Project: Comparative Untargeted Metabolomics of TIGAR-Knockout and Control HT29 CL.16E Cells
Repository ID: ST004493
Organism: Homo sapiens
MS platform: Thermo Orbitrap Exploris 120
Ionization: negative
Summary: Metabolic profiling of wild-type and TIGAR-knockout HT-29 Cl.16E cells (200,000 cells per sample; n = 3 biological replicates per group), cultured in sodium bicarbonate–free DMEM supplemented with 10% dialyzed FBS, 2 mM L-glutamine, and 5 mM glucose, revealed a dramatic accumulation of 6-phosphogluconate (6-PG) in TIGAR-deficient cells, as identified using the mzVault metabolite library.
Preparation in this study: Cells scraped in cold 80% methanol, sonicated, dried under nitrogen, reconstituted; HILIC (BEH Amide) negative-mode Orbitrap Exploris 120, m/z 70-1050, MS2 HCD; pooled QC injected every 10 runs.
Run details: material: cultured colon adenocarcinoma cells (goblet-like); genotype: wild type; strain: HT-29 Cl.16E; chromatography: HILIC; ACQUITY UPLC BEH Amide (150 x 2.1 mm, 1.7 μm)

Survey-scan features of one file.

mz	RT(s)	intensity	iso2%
94.981	5	1.0e7	-
135.945	10	1.0e7	-
94.981	14	9.5e6	-
94.981	17	1.0e7	-
94.981	19	9.5e6	-
94.981	22	9.7e6	-
135.945	23	9.6e6	-
94.981	24	9.0e6	-
94.981	27	9.5e6	-
135.945	27	9.4e6	-
135.945	28	9.5e6	-
94.981	28	9.6e6	-
94.981	30	9.4e6	-
135.945	31	9.2e6	-
135.945	33	9.2e6	-
182.964	34	2.7e7	-
433.140	34	5.5e6	-
489.277	35	1.3e7	7
321.211	35	1.2e7	8
421.226	35	5.8e6	-
661.439	35	5.5e6	-
465.304	35	1.3e8	5
293.179	35	8.4e7	5
279.164	35	1.7e7	-
947.572	35	1.0e7	19
473.282	35	3.8e8	5
265.148	35	3.4e8	4
309.174	35	2.3e7	-
353.200	35	1.4e7	7
337.206	35	9.9e6	-
339.199	36	1.5e8	4
479.283	36	4.1e7	5
397.226	36	7.1e6	-
325.184	36	3.0e8	5
311.169	36	2.7e8	4
202.079	36	1.6e7	-
417.210	36	8.8e6	-
203.087	36	5.2e6	-
126.905	36	1.4e8	-
297.153	36	9.9e7	5
443.019	36	3.0e7	4
416.044	36	1.0e7	-
221.006	36	6.9e6	-
126.905	37	2.2e8	-
119.976	37	6.2e6	-
184.961	37	7.8e6	-
248.080	37	3.4e7	-
275.169	37	2.7e7	4
303.200	37	8.7e6	-
497.167	38	9.5e6	12
184.961	38	8.7e6	-
865.502	38	9.1e6	25
819.518	38	1.4e7	15
82.954	39	7.7e6	-
153.982	39	7.6e6	7
488.004	39	5.9e6	-
269.131	42	2.6e7	1
293.179	42	6.5e6	4
321.220	43	6.7e6	-
94.981	44	7.4e6	-
747.518	45	7.2e6	10
122.976	45	6.1e6	-
129.056	45	2.4e7	1
94.981	45	8.5e6	-
184.961	45	8.0e6	-
200.002	46	1.5e7	4
183.066	46	3.2e8	-
80.917	46	1.5e7	-
184.961	46	8.9e6	-
80.917	47	3.8e7	-
205.048	47	5.7e6	-
183.066	47	4.2e8	1
139.076	47	2.6e7	1
78.919	47	3.6e7	-
389.121	47	9.0e6	3
139.076	48	2.1e7	1
205.048	48	6.6e6	-
356.262	48	6.2e6	-
122.976	48	5.4e6	-
354.247	48	5.3e6	5
139.076	48	1.5e7	-
184.961	49	8.8e6	-
328.232	49	2.6e7	4
398.034	50	2.5e7	5
94.981	51	9.7e6	-
293.176	52	5.9e6	-
388.155	52	5.7e6	-
80.917	53	1.7e7	-
78.919	54	1.5e7	-
283.264	56	1.3e8	2
281.249	56	2.0e7	4
789.170	56	7.2e6	7
725.158	56	8.2e6	5
253.217	56	7.6e6	20
661.145	57	9.6e6	7
597.133	57	7.7e6	18
255.233	57	2.4e8	1
122.976	57	6.0e6	-
241.217	58	1.2e7	-
138.020	58	1.0e7	-
227.202	58	2.3e7	1
94.981	58	1.2e7	-
87.009	59	2.3e7	1
137.987	60	8.8e6	5
209.155	60	6.3e6	-
119.976	61	7.3e6	-
253.145	61	5.8e6	-
122.976	61	1.1e7	-
135.945	61	1.3e7	-
94.981	61	1.2e7	-
183.066	61	2.2e8	1
374.244	61	3.3e7	2
509.288	61	1.6e7	3
333.092	61	1.3e7	4
242.176	61	1.3e7	-
498.289	61	6.7e6	-
157.123	61	5.2e6	-
184.070	62	2.2e7	5
139.076	62	1.4e7	-
280.265	62	5.8e7	2
339.199	62	1.4e7	5
325.184	62	1.1e7	4
281.249	62	1.0e7	-
335.187	62	6.1e6	-
283.264	62	2.5e7	2
379.062	62	1.6e7	62
122.976	62	9.7e6	-
119.976	63	1.9e8	5
255.233	63	1.4e7	-
414.213	63	1.1e7	3
79.957	63	7.8e6	-
119.976	63	1.7e8	5
94.981	63	1.1e7	-
184.961	66	8.6e6	-
157.123	67	6.2e6	-
166.018	67	7.0e6	6
296.260	67	6.2e6	-
135.945	68	1.2e7	-
122.976	69	6.2e6	-
94.981	70	9.0e6	-
135.945	72	1.3e7	-
125.016	72	9.2e6	32
119.976	73	1.0e7	-
183.066	75	6.8e6	-
119.976	75	1.1e7	-
122.976	75	8.3e6	-
119.976	76	1.0e7	-
226.028	77	6.7e6	32
481.163	79	8.7e6	30
122.976	79	1.5e7	-
122.976	81	1.9e7	5
481.163	83	7.8e7	31
240.043	83	1.4e7	-
329.191	83	1.3e7	4
479.148	83	6.4e6	31
307.112	83	1.1e7	4
411.158	83	8.2e6	34
495.143	83	6.0e6	32
720.497	84	2.0e7	-
746.513	84	1.9e7	-
722.514	84	1.2e7	9
748.529	84	1.0e7	20
762.508	84	6.3e6	-
497.158	84	5.4e6	42
764.524	84	5.3e6	29
885.550	84	8.5e6	-
883.534	84	7.0e6	-
714.508	84	7.0e6	-
881.518	84	5.5e6	-
242.176	84	1.1e7	-
835.534	84	7.2e6	12
122.976	91	1.2e7	-
122.976	93	1.2e7	-
135.945	93	6.6e6	-
135.945	99	5.3e6	-
792.532	106	7.7e6	-
129.056	116	5.7e6	-
135.945	117	6.1e6	-
135.945	135	7.4e6	-
766.516	136	7.1e6	-
119.976	137	5.7e6	-
119.976	140	8.2e6	-
153.982	145	7.7e6	-
135.945	147	8.2e6	-
122.976	154	1.3e7	-
122.976	156	2.1e7	-
122.976	161	3.3e7	-
213.017	161	7.8e6	-
122.976	164	3.5e7	-
820.563	177	7.6e6	32
792.532	179	1.4e7	23
794.547	179	7.7e6	34
282.050	181	1.4e7	31
766.516	181	1.7e7	33
213.017	183	7.0e6	-
224.068	190	6.9e6	-
137.987	192	8.3e6	-
528.273	193	6.8e6	4
526.258	194	5.8e6	-
98.025	206	1.2e7	-
89.024	209	1.6e8	-
221.012	209	9.4e6	-
115.004	209	6.7e6	-
224.068	209	7.7e7	1
225.052	209	4.8e7	1
256.040	209	4.1e7	6
305.056	209	4.1e7	4
286.050	209	3.3e7	4
227.067	209	2.1e7	-
488.091	209	1.9e7	7
241.119	209	1.8e7	-
597.305	209	1.6e7	-
306.040	209	1.4e7	25
330.077	209	1.2e7	5
261.055	209	1.1e7	-
272.035	209	1.0e7	-
257.024	209	9.4e6	7
259.039	209	8.6e6	-
526.165	209	8.3e6	-
180.078	209	8.2e6	-
338.012	209	7.8e6	-
71.014	209	7.0e6	-
288.030	209	6.4e6	63
243.045	209	6.3e6	-
491.091	209	6.1e6	-
273.066	210	3.7e7	5
258.055	210	3.0e7	-
210.017	210	2.4e7	-
274.050	210	1.2e7	-
276.066	210	1.2e7	-
532.081	210	1.1e7	9
242.078	210	9.4e6	-
226.083	210	9.2e6	-
201.088	210	7.8e6	-
187.042	210	7.8e6	-
110.976	210	7.3e6	-
212.068	210	6.9e6	-
307.112	210	6.8e6	-
213.052	210	6.1e6	-
599.321	210	5.8e6	-
275.034	210	5.6e6	-
341.011	210	5.2e6	-
89.024	210	2.8e8	1
330.040	210	7.0e7	5
271.057	210	6.3e7	2
253.047	210	1.6e7	-
334.053	210	1.2e7	-
535.081	210	9.2e6	7
344.055	210	6.7e6	-
152.996	210	5.3e6	-
88.040	210	5.7e7	-
182.964	210	2.3e7	-
202.079	210	1.1e7	-
86.025	210	6.7e6	-
437.214	210	2.1e7	3
184.961	210	8.7e6	-
218.103	211	5.4e8	1
146.082	211	1.0e7	-
101.024	211	6.8e6	-
112.040	211	6.4e6	-
165.019	211	1.6e7	8
121.030	211	9.8e6	-
153.999	211	6.5e6	-
372.106	211	5.3e7	2
152.996	212	3.0e8	1
328.981	212	8.3e6	-
112.040	212	6.7e6	-
462.058	212	7.3e6	4
94.981	212	1.2e7	-
184.961	213	1.6e7	-
556.326	213	1.2e7	-
273.066	215	9.4e6	5
211.001	215	3.6e7	1
146.046	216	3.2e7	1
116.035	216	8.1e6	-
94.981	216	1.3e7	-
76.970	218	5.6e6	-
75.009	218	6.5e6	-
135.030	219	6.3e7	1
218.103	219	1.4e7	-
261.029	219	5.8e6	-
198.033	220	4.8e8	-
128.035	220	4.0e8	1
72.009	220	8.3e6	-
279.060	220	6.5e6	-
183.003	220	1.7e7	-
202.079	220	8.2e6	-
301.057	221	7.9e6	-
276.066	221	7.8e6	4
200.030	221	1.8e8	1
199.036	221	5.2e7	36
181.006	221	5.1e7	-
162.056	221	3.4e7	-
72.009	221	8.2e6	-
94.981	222	1.1e7	-
273.066	222	9.9e6	-
225.088	222	9.3e6	-
419.054	222	6.1e6	57
76.970	222	5.4e6	-
289.061	224	1.3e7	5
290.045	224	5.4e6	5
224.068	224	2.8e7	-
306.040	225	5.5e7	4
515.102	225	4.6e7	8
203.067	225	5.7e6	-
330.040	225	6.8e7	4
271.057	225	5.2e7	-
225.052	225	2.0e7	-
76.970	225	6.0e6	-
182.964	226	5.1e7	-
184.961	226	1.7e7	-
94.981	226	1.3e7	-
516.087	226	7.9e6	8
94.981	229	1.4e7	-
307.024	231	8.7e6	5
518.102	232	2.0e7	7
94.981	233	1.4e7	-
162.958	234	5.6e6	-
94.981	237	1.6e7	-
94.981	238	1.5e7	-
182.964	238	4.8e7	-
119.017	238	5.6e6	-
94.981	240	1.4e7	-
76.970	240	6.6e6	-
305.045	241	1.1e8	5
94.981	241	1.5e7	-
227.067	241	6.5e6	2
164.072	241	7.6e6	-
124.007	242	8.3e7	3
94.981	242	1.4e7	-
162.958	242	5.9e6	-
309.040	242	5.8e6	6
253.047	242	1.5e7	-
182.964	242	4.6e7	-
94.981	243	1.5e7	-
76.970	243	5.7e6	-
624.066	243	5.5e6	-
124.007	244	1.8e8	5
499.051	244	1.3e7	17
256.094	244	6.6e6	-
749.081	244	6.0e6	26
387.107	244	2.3e7	-
249.022	244	1.2e7	9
374.036	244	5.9e6	-
271.004	244	5.6e6	11
124.007	246	1.3e8	-
124.007	246	1.0e8	-
94.981	247	1.5e7	-
298.070	248	1.1e7	32
76.970	248	5.9e6	-
269.055	251	9.4e6	37
94.981	251	1.4e7	-
76.970	251	5.9e6	-
182.964	251	4.8e7	-
124.007	251	2.9e7	-
233.078	251	1.1e7	-
143.046	251	7.5e6	2
245.043	252	3.0e7	2
320.056	252	3.8e7	5
304.061	252	2.1e7	4
358.092	252	1.2e7	7
124.007	252	4.0e7	5
145.014	253	1.9e7	-
101.024	254	2.2e7	-
145.014	254	2.0e7	1
124.007	254	1.6e7	-
94.981	256	1.5e7	-
76.970	256	6.0e6	-
101.024	258	1.8e7	-
145.014	258	1.8e7	1
101.024	259	2.1e7	1
94.981	265	1.5e7	-
119.017	265	5.6e6	-
94.981	268	1.5e7	-
302.045	268	1.1e7	5
117.019	268	6.6e6	-
562.092	268	6.1e6	8
130.087	269	5.5e6	-
117.019	269	7.3e6	1
336.051	273	9.2e6	5
188.056	273	7.3e6	-
76.970	273	6.4e6	-
94.981	276	1.8e7	-
308.099	276	7.9e6	-
119.017	276	6.3e6	-
147.030	277	5.7e6	-
565.092	278	9.4e6	8
174.041	280	6.4e7	1
130.051	280	6.1e6	-
114.020	280	5.7e6	-
76.970	280	6.9e6	-
94.981	281	1.7e7	-
76.970	282	7.1e6	-
94.981	283	1.5e7	-
302.045	287	1.4e7	4
94.981	287	1.7e7	-
534.097	288	1.3e7	8
133.014	289	5.2e7	-
115.004	289	1.6e7	-
115.004	290	2.1e7	1
